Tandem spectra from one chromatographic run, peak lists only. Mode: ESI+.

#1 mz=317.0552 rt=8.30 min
<peaks>
[81.089,5]
[191.069,6]
[255.081,4]
[299.140,5]
[302.042,100]
[303.042,12]
[303.210,5]
[304.049,5]
</peaks>

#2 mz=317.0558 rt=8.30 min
<peaks>
[168.002,3]
[266.196,3]
[302.043,100]
[303.041,20]
</peaks>

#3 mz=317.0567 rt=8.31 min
<peaks>
[65.036,2]
[137.026,2]
[168.000,3]
[273.039,4]
[302.042,100]
[303.046,23]
[304.053,5]
</peaks>

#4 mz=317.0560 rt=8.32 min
<peaks>
[168.005,2]
[274.043,2]
[287.056,2]
[301.026,2]
[302.042,100]
[303.045,12]
[304.048,5]
[304.085,2]
[305.331,2]
</peaks>

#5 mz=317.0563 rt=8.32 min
<peaks>
[168.014,3]
[302.043,100]
[303.045,15]
[304.060,2]
</peaks>

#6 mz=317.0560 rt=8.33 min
<peaks>
[168.008,2]
[301.050,2]
[302.042,100]
[303.048,13]
[304.044,3]
</peaks>

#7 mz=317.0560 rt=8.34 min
<peaks>
[168.007,4]
[302.044,100]
[303.044,20]
[304.043,3]
</peaks>

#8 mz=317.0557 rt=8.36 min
<peaks>
[137.035,2]
[302.043,100]
[303.047,15]
[304.056,5]
</peaks>

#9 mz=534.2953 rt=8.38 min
<peaks>
[98.099,7]
[144.102,100]
[145.104,5]
[177.084,3]
[313.172,3]
[314.177,3]
[391.277,3]
[534.301,53]
</peaks>

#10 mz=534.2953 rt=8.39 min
<peaks>
[71.058,4]
[98.097,7]
[144.103,100]
[145.104,10]
[160.097,4]
[177.070,3]
[314.235,3]
[534.301,36]
</peaks>

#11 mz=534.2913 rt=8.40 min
<peaks>
[98.095,12]
[144.102,100]
[145.106,9]
[280.067,3]
</peaks>

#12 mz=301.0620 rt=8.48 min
<peaks>
[123.024,17]
[265.131,15]
[271.098,12]
[286.054,100]
[287.047,21]
[287.127,11]
</peaks>

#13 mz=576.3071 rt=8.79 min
<peaks>
[98.095,13]
[144.101,100]
[145.107,7]
[361.169,4]
[433.207,4]
</peaks>

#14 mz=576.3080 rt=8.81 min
<peaks>
[98.098,17]
[144.102,100]
[145.106,10]
[355.204,3]
</peaks>

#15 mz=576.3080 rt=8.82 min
<peaks>
[98.095,14]
[144.102,100]
[145.108,9]
[309.311,4]
[313.178,5]
[544.888,4]
[576.314,55]
</peaks>

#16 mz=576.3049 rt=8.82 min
<peaks>
[98.094,7]
[124.121,4]
[144.102,100]
[145.110,6]
[313.200,3]
[576.312,49]
</peaks>

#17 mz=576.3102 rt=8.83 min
<peaks>
[98.099,5]
[144.102,100]
[145.108,5]
[576.318,49]
</peaks>

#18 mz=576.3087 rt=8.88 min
<peaks>
[98.095,6]
[144.101,100]
[145.101,4]
[301.061,3]
[333.203,3]
</peaks>

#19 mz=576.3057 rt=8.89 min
<peaks>
[98.097,17]
[144.103,100]
[145.106,13]
</peaks>

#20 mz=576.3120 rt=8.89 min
<peaks>
[98.099,5]
[144.102,100]
[145.109,4]
[329.129,3]
[342.193,3]
[531.176,3]
[576.317,41]
</peaks>

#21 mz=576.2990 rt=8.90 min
<peaks>
[98.097,11]
[144.103,100]
[145.105,8]
[373.202,3]
[437.296,3]
</peaks>

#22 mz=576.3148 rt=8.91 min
<peaks>
[98.097,17]
[144.103,100]
[144.163,3]
[145.101,8]
[355.401,3]
[576.310,59]
</peaks>

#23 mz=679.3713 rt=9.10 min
<peaks>
[123.119,4]
[189.057,6]
[201.055,5]
[203.074,7]
[213.129,2]
[215.067,5]
[257.118,11]
[269.185,3]
[275.129,80]
[276.132,11]
[313.179,53]
[314.183,15]
[315.193,4]
[331.192,100]
[331.308,3]
[332.194,23]
[643.331,2]
</peaks>

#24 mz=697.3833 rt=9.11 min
<peaks>
[123.119,3]
[189.060,6]
[203.071,14]
[204.071,3]
[213.127,2]
[215.068,6]
[217.080,3]
[229.088,3]
[231.110,2]
[243.106,3]
[257.118,13]
[258.122,4]
[267.182,2]
[269.188,2]
[275.130,25]
[275.273,2]
[276.130,7]
[276.176,2]
[285.162,2]
[313.182,43]
[314.176,7]
[331.192,100]
[331.308,3]
[332.197,21]
[333.191,2]
</peaks>

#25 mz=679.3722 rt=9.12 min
<peaks>
[123.120,3]
[177.054,3]
[189.053,4]
[203.067,13]
[215.066,5]
[217.090,3]
[229.086,3]
[243.100,3]
[257.123,14]
[258.118,3]
[261.110,2]
[267.176,2]
[275.128,79]
[276.129,16]
[285.186,2]
[295.163,2]
[301.186,3]
[313.180,47]
[314.188,13]
[331.190,100]
[332.193,23]
[333.193,3]
</peaks>

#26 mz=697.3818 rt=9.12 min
<peaks>
[109.101,2]
[123.118,4]
[189.064,4]
[201.052,2]
[203.070,14]
[204.075,3]
[215.071,2]
[217.086,4]
[231.096,2]
[243.099,5]
[257.119,10]
[258.125,2]
[261.114,2]
[271.133,2]
[275.127,22]
[276.138,4]
[285.162,3]
[313.182,41]
[314.183,5]
[331.189,100]
[332.191,20]
[333.196,2]
[539.336,2]
[625.397,2]
</peaks>

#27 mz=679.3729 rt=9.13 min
<peaks>
[123.113,6]
[189.055,5]
[190.054,2]
[203.071,12]
[204.085,3]
[215.075,3]
[245.115,3]
[257.117,12]
[258.132,3]
[275.127,85]
[275.244,2]
[276.133,21]
[313.179,52]
[314.187,11]
[331.192,100]
[332.194,25]
[333.202,2]
</peaks>

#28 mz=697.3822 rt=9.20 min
<peaks>
[111.115,3]
[123.113,5]
[177.051,3]
[189.053,8]
[203.072,19]
[213.131,4]
[215.066,8]
[217.090,5]
[231.147,3]
[239.126,4]
[243.107,3]
[257.116,14]
[258.122,6]
[261.107,3]
[270.190,3]
[275.125,29]
[276.130,6]
[285.134,3]
[285.174,4]
[313.181,51]
[314.183,8]
[317.242,3]
[329.174,3]
[329.221,3]
[331.189,100]
[332.194,32]
[333.190,7]
[333.237,4]
</peaks>

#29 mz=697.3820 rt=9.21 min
<peaks>
[123.114,5]
[189.060,8]
[203.071,19]
[204.068,5]
[215.075,3]
[217.082,3]
[235.074,2]
[239.102,3]
[243.101,2]
[257.117,16]
[258.119,3]
[261.111,2]
[273.126,2]
[275.127,26]
[276.128,5]
[285.153,6]
[301.185,2]
[311.181,2]
[313.183,47]
[314.182,9]
[330.232,2]
[331.190,100]
[331.378,2]
[332.193,31]
[333.195,4]
[607.372,2]
[625.361,2]
</peaks>

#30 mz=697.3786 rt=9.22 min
<peaks>
[109.101,4]
[112.123,2]
[123.120,4]
[189.056,5]
[190.063,2]
[201.055,2]
[203.070,14]
[204.070,3]
[215.067,4]
[217.085,5]
[221.076,2]
[239.119,2]
[243.099,5]
[245.106,2]
[257.118,10]
[258.124,5]
[261.124,3]
[271.120,4]
[275.128,29]
[276.136,4]
[285.155,4]
[313.178,40]
[314.182,9]
[331.191,100]
[332.193,24]
</peaks>

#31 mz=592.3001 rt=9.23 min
<peaks>
[160.098,100]
[161.104,11]
[232.112,5]
</peaks>

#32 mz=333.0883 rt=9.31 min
<peaks>
[69.070,5]
[84.021,4]
[97.081,5]
[117.032,5]
[145.036,7]
[145.064,14]
[150.066,6]
[157.066,4]
[159.080,13]
[168.006,22]
[169.011,5]
[171.077,13]
[171.105,6]
[173.058,4]
[177.056,41]
[183.029,100]
[184.030,10]
[185.098,7]
[189.059,7]
[197.055,6]
[201.056,5]
[203.069,7]
[204.072,4]
[213.126,8]
[215.069,7]
[239.119,6]
[255.100,10]
[257.128,4]
</peaks>

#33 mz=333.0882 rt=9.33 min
<peaks>
[83.081,3]
[140.010,3]
[145.031,12]
[150.068,3]
[153.071,3]
[157.065,3]
[159.082,4]
[168.007,21]
[169.082,3]
[171.080,2]
[177.057,25]
[181.046,4]
[183.029,100]
[184.030,6]
[189.058,5]
[197.046,4]
[201.046,5]
[201.122,2]
[209.046,5]
[213.128,4]
[229.118,5]
[239.101,2]
[243.099,3]
[255.070,4]
[257.135,4]
[273.121,2]
[291.082,3]
[315.153,2]
</peaks>

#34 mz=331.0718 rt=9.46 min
<peaks>
[69.068,11]
[95.088,12]
[159.078,17]
[169.115,11]
[187.074,18]
[198.117,10]
[201.054,9]
[209.098,10]
[213.093,18]
[215.105,12]
[217.060,13]
[223.110,11]
[227.105,54]
[229.124,100]
[230.064,32]
[231.061,12]
[231.093,9]
[241.120,13]
[245.121,55]
[246.124,10]
[270.055,15]
[279.177,21]
[287.057,11]
[297.189,16]
[301.032,9]
[315.051,51]
[315.202,26]
[316.058,26]
</peaks>

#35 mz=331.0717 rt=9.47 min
<peaks>
[81.070,6]
[95.086,10]
[145.066,8]
[171.079,10]
[187.081,6]
[195.085,6]
[195.115,11]
[197.094,11]
[199.145,7]
[209.099,7]
[213.090,10]
[217.049,10]
[227.106,30]
[228.120,10]
[229.123,100]
[230.064,7]
[241.119,9]
[245.119,34]
[255.142,7]
[257.111,6]
[267.188,6]
[270.050,20]
[297.184,10]
[301.034,6]
[315.053,54]
[315.192,24]
[316.058,15]
[317.059,6]
</peaks>

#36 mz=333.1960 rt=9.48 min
<peaks>
[167.080,5]
[181.111,4]
[195.082,8]
[195.115,5]
[196.088,5]
[209.099,6]
[210.100,4]
[211.113,6]
[213.092,9]
[215.112,6]
[223.108,4]
[227.109,30]
[228.109,7]
[229.123,100]
[230.127,21]
[241.123,10]
[242.123,5]
[245.120,50]
[246.122,12]
[259.131,5]
[279.173,4]
[297.186,16]
[298.191,4]
[315.049,7]
[315.192,26]
[316.051,5]
[316.194,5]
[331.084,15]
</peaks>

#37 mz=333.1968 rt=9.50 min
<peaks>
[167.086,3]
[181.105,4]
[195.084,4]
[195.114,5]
[197.094,6]
[209.098,8]
[211.113,4]
[213.089,12]
[214.095,3]
[215.108,9]
[216.116,4]
[223.112,6]
[227.110,33]
[228.119,6]
[229.123,100]
[230.125,19]
[232.108,7]
[233.115,4]
[241.123,13]
[245.122,41]
[246.124,7]
[259.140,5]
[279.178,6]
[297.191,10]
[298.186,4]
[315.197,23]
[316.195,6]
[331.083,4]
</peaks>

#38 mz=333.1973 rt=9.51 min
<peaks>
[167.084,4]
[181.102,8]
[187.076,5]
[195.080,6]
[195.112,5]
[196.116,4]
[209.097,7]
[210.100,4]
[211.113,5]
[213.092,15]
[214.101,5]
[215.110,7]
[223.115,6]
[227.107,33]
[228.107,7]
[229.123,100]
[230.127,23]
[232.115,5]
[241.126,10]
[245.119,56]
[246.122,7]
[259.134,4]
[279.176,5]
[297.190,12]
[315.197,23]
[316.052,4]
[316.204,6]
[331.085,5]
</peaks>

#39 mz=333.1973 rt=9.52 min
<peaks>
[167.090,3]
[181.101,6]
[187.076,3]
[195.085,5]
[195.122,3]
[209.098,6]
[210.098,4]
[211.115,4]
[213.092,7]
[215.108,5]
[223.110,3]
[227.106,29]
[228.108,5]
[229.123,100]
[230.125,17]
[231.128,3]
[232.105,4]
[241.119,8]
[245.118,42]
[246.120,7]
[251.180,3]
[259.135,4]
[279.172,3]
[297.184,15]
[298.183,4]
[315.194,22]
[316.196,4]
[331.079,3]
</peaks>

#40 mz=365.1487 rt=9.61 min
<peaks>
[67.052,9]
[81.068,9]
[99.080,15]
[145.068,7]
[147.087,7]
[159.080,14]
[183.084,9]
[189.056,9]
[191.067,24]
[192.092,7]
[201.121,9]
[203.068,27]
[213.056,8]
[223.107,11]
[225.129,12]
[226.149,7]
[227.101,8]
[243.103,9]
[245.130,13]
[248.101,13]
[251.119,8]
[269.118,64]
[270.119,8]
[287.128,100]
[288.129,25]
[288.189,10]
[305.143,32]
[347.150,13]
</peaks>

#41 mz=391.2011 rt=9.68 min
<peaks>
[157.070,6]
[159.122,6]
[161.060,9]
[173.071,10]
[175.072,10]
[188.078,7]
[189.095,5]
[199.110,15]
[213.128,28]
[220.869,6]
[227.142,11]
[239.094,7]
[239.182,8]
[243.106,5]
[257.118,14]
[257.211,6]
[269.191,61]
[270.191,19]
[271.132,11]
[271.191,9]
[285.176,8]
[295.182,6]
[313.181,100]
[314.181,24]
[315.186,6]
[331.189,48]
[332.192,8]
[373.199,12]
</peaks>

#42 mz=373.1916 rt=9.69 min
<peaks>
[157.064,15]
[159.084,16]
[171.080,27]
[173.095,13]
[185.092,30]
[187.079,12]
[189.093,18]
[198.104,11]
[199.115,42]
[200.111,10]
[203.079,12]
[213.127,97]
[214.128,20]
[217.081,11]
[225.124,12]
[227.141,32]
[229.081,12]
[241.128,39]
[243.102,13]
[257.119,34]
[269.190,68]
[270.204,11]
[271.136,14]
[295.171,15]
[297.186,15]
[313.178,100]
[314.184,22]
[331.190,44]
</peaks>

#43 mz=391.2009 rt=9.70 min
<peaks>
[127.115,5]
[185.092,15]
[187.112,5]
[199.107,15]
[213.129,34]
[214.128,8]
[217.084,5]
[225.121,6]
[227.148,9]
[229.119,6]
[241.147,5]
[243.099,8]
[245.116,8]
[255.139,6]
[257.118,10]
[258.120,6]
[269.194,42]
[270.189,20]
[271.135,21]
[295.166,11]
[313.181,100]
[314.187,30]
[314.237,10]
[331.195,41]
[332.189,20]
[332.237,7]
[373.195,15]
[374.195,5]
</peaks>

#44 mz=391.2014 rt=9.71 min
<peaks>
[127.113,4]
[171.080,10]
[185.093,7]
[187.074,5]
[199.115,15]
[201.056,4]
[213.128,29]
[214.141,6]
[215.137,8]
[225.127,5]
[227.140,12]
[229.117,7]
[243.101,5]
[245.119,5]
[255.137,11]
[257.124,7]
[258.120,5]
[259.130,5]
[269.189,70]
[270.192,17]
[271.134,17]
[295.174,6]
[313.181,100]
[314.183,35]
[331.190,50]
[332.204,11]
[373.204,21]
[374.227,5]
</peaks>

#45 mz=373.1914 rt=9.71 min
<peaks>
[69.070,12]
[95.087,12]
[157.063,12]
[159.080,21]
[171.078,33]
[185.104,17]
[187.075,16]
[187.112,17]
[189.088,12]
[199.113,73]
[200.112,13]
[211.109,13]
[213.128,100]
[214.130,25]
[215.140,17]
[225.126,14]
[227.145,38]
[229.117,13]
[241.153,14]
[255.138,17]
[257.116,28]
[269.190,99]
[270.191,40]
[271.135,32]
[313.179,99]
[314.186,23]
[331.191,38]
[332.201,12]
</peaks>

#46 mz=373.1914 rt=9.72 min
<peaks>
[131.081,10]
[157.066,14]
[159.081,21]
[171.082,33]
[173.096,14]
[185.096,32]
[187.077,14]
[187.104,13]
[199.110,64]
[200.112,20]
[203.070,10]
[211.111,12]
[213.128,100]
[214.127,16]
[215.152,15]
[217.081,10]
[226.136,12]
[227.145,49]
[229.123,14]
[241.152,11]
[255.141,13]
[257.115,31]
[269.187,93]
[270.193,21]
[271.129,27]
[313.179,79]
[314.180,21]
[331.191,48]
</peaks>

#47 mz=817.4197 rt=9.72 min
<peaks>
[313.180,11]
[314.179,5]
[373.200,100]
[374.208,19]
[375.221,2]
[391.212,64]
[392.214,17]
[393.217,2]
</peaks>

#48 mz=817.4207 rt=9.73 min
<peaks>
[313.185,12]
[314.179,3]
[331.188,4]
[373.202,100]
[374.203,23]
[375.209,4]
[391.212,73]
[392.214,17]
</peaks>

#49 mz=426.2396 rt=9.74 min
<peaks>
[127.111,8]
[159.081,5]
[171.076,6]
[191.074,9]
[199.108,5]
[205.089,4]
[213.130,10]
[217.078,5]
[243.097,5]
[255.142,8]
[257.116,22]
[258.122,5]
[267.199,5]
[269.198,28]
[270.193,9]
[271.135,8]
[295.174,6]
[295.209,9]
[313.181,100]
[314.184,23]
[331.194,23]
[331.384,5]
[332.204,6]
[373.200,72]
[374.209,25]
[375.237,6]
[391.214,51]
[392.220,6]
</peaks>

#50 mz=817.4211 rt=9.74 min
<peaks>
[127.118,4]
[313.182,12]
[314.191,3]
[317.139,3]
[331.200,2]
[373.203,100]
[374.206,20]
[375.210,4]
[391.213,87]
[392.217,17]
[393.214,5]
[409.222,3]
</peaks>

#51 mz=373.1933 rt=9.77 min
<peaks>
[95.086,38]
[109.099,22]
[159.078,24]
[171.079,38]
[173.096,19]
[185.096,28]
[187.071,28]
[189.093,44]
[199.111,53]
[201.093,15]
[211.113,15]
[213.128,91]
[214.134,15]
[215.148,15]
[227.110,22]
[227.141,42]
[229.123,23]
[241.123,84]
[255.142,21]
[257.116,31]
[259.136,22]
[269.189,88]
[270.188,23]
[271.131,25]
[297.189,45]
[313.182,100]
[314.180,22]
[331.192,35]
</peaks>

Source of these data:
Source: Eremophila glabra
Instrument: micrOTOF-Q II
Preparation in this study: Leaf material extracted (weight normalised), 50% acetonitrile extract, LC-MS/MS on micrOTOF-Q II, used for feature-based molecular networking.
Study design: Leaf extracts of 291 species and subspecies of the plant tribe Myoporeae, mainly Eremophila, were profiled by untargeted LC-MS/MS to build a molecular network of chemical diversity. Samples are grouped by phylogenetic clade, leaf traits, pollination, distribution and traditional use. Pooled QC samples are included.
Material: leaf extract
Setting: eremean
Phylogenetic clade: h14
Dataset: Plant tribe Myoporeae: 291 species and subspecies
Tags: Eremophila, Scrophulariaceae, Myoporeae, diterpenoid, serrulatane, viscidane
